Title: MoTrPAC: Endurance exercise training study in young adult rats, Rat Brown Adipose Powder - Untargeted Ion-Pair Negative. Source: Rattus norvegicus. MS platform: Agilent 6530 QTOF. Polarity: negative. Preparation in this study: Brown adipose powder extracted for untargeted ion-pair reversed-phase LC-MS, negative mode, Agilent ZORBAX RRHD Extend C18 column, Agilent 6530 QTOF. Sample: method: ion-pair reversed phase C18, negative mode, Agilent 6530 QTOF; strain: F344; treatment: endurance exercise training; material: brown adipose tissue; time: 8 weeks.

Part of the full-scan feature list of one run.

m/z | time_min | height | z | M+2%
429.949 | 3.49 | 4.0e3 | 1 | 44
118.926 | 3.51 | 2.7e3 | - | -
406.993 | 3.54 | 2.7e3 | - | -
176.989 | 3.54 | 2.3e3 | - | -
443.035 | 3.56 | 5.5e3 | - | -
507.067 | 3.56 | 3.2e3 | - | -
562.986 | 3.56 | 2.7e3 | - | -
535.154 | 3.58 | 4.4e3 | 1 | -
447.921 | 3.58 | 3.8e3 | - | -
482.981 | 3.58 | 3.2e3 | - | -
134.895 | 3.58 | 3.1e3 | - | -
353.962 | 3.58 | 2.5e3 | - | -
385.010 | 3.58 | 2.3e3 | - | -
425.063 | 3.59 | 5.7e3 | - | -
440.027 | 3.59 | 3.6e3 | 1 | -
232.976 | 3.59 | 3.1e3 | - | -
383.014 | 3.59 | 2.7e3 | - | -
538.998 | 3.59 | 2.5e3 | - | -
465.015 | 3.59 | 2.3e3 | - | -
291.989 | 3.61 | 9.5e3 | - | -
349.077 | 3.61 | 6.7e3 | 1 | -
249.978 | 3.61 | 6.4e3 | - | -
117.929 | 3.61 | 4.7e3 | - | -
347.946 | 3.61 | 4.2e3 | - | -
511.951 | 3.61 | 3.7e3 | - | -
492.941 | 3.61 | 2.8e3 | - | -
114.934 | 3.61 | 2.5e3 | - | -
455.994 | 3.61 | 2.3e3 | - | -
529.924 | 3.63 | 3.6e3 | - | -
435.965 | 3.63 | 3.3e3 | - | -
431.079 | 3.63 | 2.5e3 | - | -
158.939 | 3.64 | 1.2e4 | - | -
365.919 | 3.64 | 4.7e3 | 1 | 52
189.957 | 3.66 | 3.7e3 | - | -
436.109 | 3.69 | 2.7e3 | - | -
244.014 | 3.69 | 2.4e3 | - | -
371.001 | 3.71 | 4.4e3 | - | -
168.028 | 3.71 | 3.8e3 | - | -
258.980 | 3.71 | 2.8e3 | - | -
261.986 | 3.71 | 2.3e3 | - | -
